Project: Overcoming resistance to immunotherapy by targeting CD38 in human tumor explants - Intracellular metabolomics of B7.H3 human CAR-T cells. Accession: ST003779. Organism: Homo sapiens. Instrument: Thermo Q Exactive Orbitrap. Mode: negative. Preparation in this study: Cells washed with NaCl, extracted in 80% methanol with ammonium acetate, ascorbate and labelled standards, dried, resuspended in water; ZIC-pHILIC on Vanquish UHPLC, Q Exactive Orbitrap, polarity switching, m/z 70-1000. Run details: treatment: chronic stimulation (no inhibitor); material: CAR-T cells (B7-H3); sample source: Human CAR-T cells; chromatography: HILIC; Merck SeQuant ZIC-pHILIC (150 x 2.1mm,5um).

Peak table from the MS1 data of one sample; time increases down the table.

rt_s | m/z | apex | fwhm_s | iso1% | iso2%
556 | 122.967 | 1.9e5 | 16 | - | -
556 | 319.029 | 1.7e5 | 9 | - | -
557 | 165.019 | 1.7e6 | 12 | 10 | -
557 | 247.093 | 1.6e6 | 10 | 12 | -
557 | 230.067 | 9.0e5 | 10 | 11 | -
557 | 121.029 | 7.9e5 | 16 | - | -
557 | 372.971 | 4.0e5 | 14 | - | -
557 | 349.077 | 3.7e5 | 13 | - | -
557 | 108.012 | 2.7e5 | 9 | - | -
557 | 207.036 | 2.2e5 | 8 | - | -
557 | 371.047 | 2.1e5 | 9 | - | -
558 | 540.053 | 1.7e6 | 12 | 20 | -
558 | 245.030 | 1.5e6 | 30 | 10 | -
558 | 127.051 | 1.4e6 | 10 | - | -
558 | 188.020 | 8.2e5 | 12 | - | -
558 | 195.051 | 7.0e5 | 9 | - | -
558 | 292.058 | 6.7e5 | 7 | - | -
558 | 199.036 | 4.4e5 | 8 | - | -
558 | 126.019 | 4.1e5 | 15 | - | -
558 | 307.078 | 3.4e5 | 12 | - | -
558 | 116.035 | 3.3e5 | 13 | - | -
558 | 294.993 | 3.2e5 | 14 | - | -
558 | 236.988 | 2.8e5 | 13 | - | -
558 | 218.067 | 2.6e5 | 12 | - | -
558 | 146.059 | 1.9e5 | 9 | - | -
558 | 405.067 | 1.9e5 | 20 | - | -
559 | 337.041 | 1.2e6 | 49 | 17 | -
559 | 383.047 | 1.0e6 | 13 | 13 | -
559 | 130.998 | 5.0e5 | 20 | - | -
559 | 307.030 | 2.5e5 | 52 | - | -
559 | 109.040 | 2.1e5 | 32 | - | -
560 | 787.120 | 2.9e5 | 13 | - | -
560 | 125.900 | 2.0e5 | 15 | - | -
561 | 214.048 | 2.9e5 | 13 | - | -
561 | 272.999 | 2.2e5 | 13 | - | -
561 | 366.068 | 1.9e5 | 28 | - | -
563 | 121.040 | 9.5e5 | 16 | 11 | -
563 | 364.052 | 6.4e5 | 10 | - | -
563 | 341.072 | 5.1e5 | 15 | - | -
563 | 125.006 | 4.0e5 | 6 | - | -
563 | 418.000 | 3.2e5 | 9 | - | -
563 | 231.062 | 2.9e5 | 15 | - | -
563 | 325.041 | 2.9e5 | 20 | - | -
563 | 499.051 | 2.2e5 | 7 | - | -
564 | 391.051 | 5.7e5 | 13 | 32 | -
564 | 369.056 | 4.1e5 | 23 | - | -
564 | 79.957 | 3.2e5 | 10 | - | -
564 | 286.978 | 2.5e5 | 13 | - | -
564 | 265.019 | 2.3e5 | 13 | - | -
564 | 139.975 | 1.7e5 | 27 | - | -
565 | 349.058 | 1.5e6 | 13 | 15 | -
565 | 222.043 | 1.0e6 | 12 | - | -
565 | 249.021 | 9.3e5 | 9 | - | -
565 | 113.035 | 7.1e5 | 9 | - | -
565 | 112.988 | 5.7e5 | 7 | - | -
565 | 116.007 | 5.3e5 | 13 | - | -
565 | 125.007 | 4.7e5 | 6 | - | -
565 | 164.000 | 4.4e5 | 13 | - | -
565 | 341.109 | 4.2e5 | 12 | - | -
565 | 175.039 | 3.6e5 | 13 | - | -
565 | 355.051 | 3.3e5 | 34 | - | -
565 | 469.017 | 2.6e5 | 9 | - | -
565 | 521.033 | 2.3e5 | 12 | - | -
565 | 266.087 | 1.8e5 | 14 | - | -
565 | 543.106 | 1.7e5 | 9 | - | -
566 | 322.021 | 1.7e6 | 10 | 11 | 6
566 | 374.041 | 1.6e6 | 10 | - | -
566 | 278.002 | 1.1e6 | 13 | - | -
566 | 321.013 | 6.7e5 | 12 | - | -
566 | 175.086 | 6.6e5 | 13 | - | -
566 | 174.964 | 6.3e5 | 8 | - | -
566 | 319.047 | 6.0e5 | 14 | - | -
566 | 437.020 | 5.7e5 | 9 | - | -
566 | 348.062 | 4.1e5 | 13 | - | -
566 | 344.043 | 3.6e5 | 9 | - | -
566 | 463.016 | 2.8e5 | 9 | - | -
566 | 429.048 | 2.8e5 | 13 | - | -
566 | 404.013 | 2.7e5 | 10 | - | -
566 | 125.004 | 2.7e5 | 13 | - | -
566 | 278.051 | 2.5e5 | 13 | - | -
566 | 401.054 | 1.8e5 | 8 | - | -
567 | 368.055 | 1.7e6 | 27 | - | -
567 | 339.057 | 1.6e6 | 17 | 13 | -
567 | 335.042 | 6.4e5 | 12 | - | -
567 | 365.036 | 6.0e5 | 13 | - | -
567 | 189.004 | 5.9e5 | 18 | - | -
567 | 346.046 | 5.0e5 | 9 | - | -
567 | 546.110 | 4.4e5 | 10 | - | -
567 | 333.027 | 4.3e5 | 20 | - | -
567 | 163.113 | 4.2e5 | 267 | - | -
567 | 345.027 | 3.9e5 | 9 | - | -
567 | 393.048 | 3.8e5 | 9 | - | -
567 | 357.027 | 3.3e5 | 9 | - | -
567 | 347.026 | 3.2e5 | 21 | - | -
567 | 361.021 | 3.0e5 | 8 | - | -
567 | 374.053 | 2.6e5 | 12 | - | -
567 | 125.900 | 2.4e5 | 9 | - | -
567 | 275.021 | 2.1e5 | 21 | - | -
567 | 337.995 | 1.9e5 | 8 | - | -
568 | 201.021 | 1.7e6 | 10 | - | -
568 | 363.039 | 1.4e6 | 13 | - | -
568 | 99.009 | 1.2e6 | 7 | - | -
568 | 197.006 | 1.0e6 | 12 | - | -
568 | 356.976 | 8.5e5 | 20 | 14 | 11
568 | 200.024 | 5.0e5 | 10 | - | -
568 | 350.049 | 3.0e5 | 15 | - | -
568 | 355.979 | 3.0e5 | 17 | - | -
568 | 507.079 | 2.4e5 | 9 | - | -
568 | 153.028 | 2.0e5 | 10 | - | -
568 | 393.013 | 1.9e5 | 13 | - | -
568 | 389.012 | 1.8e5 | 10 | - | -
570 | 373.039 | 1.4e6 | 10 | - | -
570 | 253.002 | 1.1e6 | 14 | - | -
570 | 123.902 | 6.2e5 | 50 | - | -
570 | 122.975 | 3.1e5 | 12 | - | -
570 | 520.035 | 3.0e5 | 8 | - | -
570 | 194.991 | 1.9e5 | 13 | - | -
570 | 151.025 | 1.8e5 | 36 | - | -
571 | 188.056 | 3.6e5 | 12 | - | -
571 | 157.014 | 3.2e5 | 35 | - | -
571 | 372.030 | 3.2e5 | 13 | - | -
571 | 395.021 | 2.3e5 | 9 | - | -
571 | 280.000 | 2.3e5 | 13 | - | -
571 | 411.078 | 2.2e5 | 20 | - | -
572 | 161.045 | 1.4e6 | 10 | - | -
572 | 234.991 | 2.9e5 | 16 | - | -
572 | 394.062 | 2.3e5 | 14 | - | -
572 | 443.078 | 2.0e5 | 14 | - | -
572 | 277.990 | 1.8e5 | 15 | - | -
572 | 218.012 | 1.8e5 | 10 | - | -
572 | 211.001 | 1.7e5 | 17 | - | -
573 | 309.046 | 6.1e5 | 25 | - | -
573 | 349.041 | 5.5e5 | 23 | - | -
573 | 364.041 | 2.4e5 | 13 | - | -
574 | 385.062 | 9.7e5 | 21 | 11 | -
574 | 193.035 | 2.0e5 | 25 | - | -
575 | 225.099 | 2.7e5 | 12 | - | -
575 | 336.057 | 2.7e5 | 23 | - | -
575 | 237.061 | 2.1e5 | 14 | - | -
575 | 149.994 | 1.7e5 | 65 | - | -
576 | 91.022 | 5.6e5 | 496 | - | -
576 | 227.067 | 2.2e5 | 13 | - | -
576 | 135.056 | 2.1e5 | 16 | - | -
578 | 327.047 | 9.5e5 | 13 | 14 | -
579 | 251.040 | 6.4e5 | 27 | - | -
579 | 275.088 | 5.5e5 | 22 | - | -
579 | 257.077 | 2.9e5 | 13 | - | -
579 | 185.056 | 2.2e5 | 31 | - | -
580 | 257.030 | 6.5e5 | 14 | - | -
580 | 291.072 | 4.5e5 | 13 | - | -
580 | 152.534 | 3.1e5 | 13 | - | -
580 | 167.046 | 3.0e5 | 27 | - | -
580 | 162.960 | 2.5e5 | 12 | - | -
580 | 177.040 | 2.3e5 | 13 | - | -
580 | 331.061 | 2.0e5 | 7 | - | -
580 | 194.045 | 1.8e5 | 13 | - | -
581 | 133.014 | 1.6e6 | 45 | - | -
581 | 255.062 | 4.3e5 | 24 | - | -
581 | 229.046 | 3.0e5 | 13 | - | -
581 | 170.009 | 2.2e5 | 24 | - | -
581 | 122.967 | 1.9e5 | 10 | - | -
581 | 350.041 | 1.8e5 | 8 | - | -
582 | 323.062 | 1.7e6 | 34 | - | -
582 | 153.019 | 1.2e6 | 13 | 9 | -
582 | 365.053 | 8.1e5 | 17 | 20 | -
582 | 328.058 | 7.9e5 | 9 | - | -
582 | 272.088 | 3.3e5 | 16 | - | -
582 | 289.067 | 2.7e5 | 20 | - | -
582 | 183.030 | 2.6e5 | 24 | - | -
582 | 336.898 | 2.4e5 | 16 | - | -
582 | 134.047 | 2.2e5 | 15 | - | -
582 | 305.032 | 2.0e5 | 16 | - | -
583 | 219.051 | 1.8e6 | 13 | 10 | -
583 | 343.031 | 1.0e6 | 20 | 24 | -
583 | 203.019 | 9.6e5 | 14 | 9 | -
583 | 201.040 | 9.4e5 | 27 | 14 | -
583 | 74.025 | 9.3e5 | 14 | - | -
583 | 141.019 | 5.8e5 | 15 | - | -
583 | 236.988 | 4.5e5 | 16 | - | -
583 | 427.035 | 2.7e5 | 22 | - | -
583 | 332.976 | 2.6e5 | 16 | - | -
583 | 185.009 | 2.6e5 | 27 | - | -
583 | 351.037 | 2.3e5 | 16 | - | -
583 | 198.040 | 2.1e5 | 27 | - | -
583 | 320.992 | 2.0e5 | 10 | - | -
583 | 276.931 | 2.0e5 | 21 | - | -
583 | 382.100 | 2.0e5 | 8 | - | -
583 | 435.041 | 1.9e5 | 8 | - | -
583 | 123.009 | 1.7e5 | 23 | - | -
585 | 108.042 | 1.1e6 | 12 | - | -
585 | 104.035 | 1.0e6 | 10 | - | -
585 | 236.030 | 6.0e5 | 9 | - | -
585 | 314.965 | 3.8e5 | 20 | - | -
585 | 364.057 | 2.1e5 | 13 | - | -
586 | 146.037 | 1.8e5 | 12 | - | -
587 | 77.028 | 4.1e5 | 13 | - | -
587 | 349.077 | 2.9e5 | 20 | - | -
587 | 318.022 | 2.7e5 | 10 | - | -
587 | 266.998 | 2.3e5 | 16 | - | -
587 | 505.012 | 1.7e5 | 17 | - | -
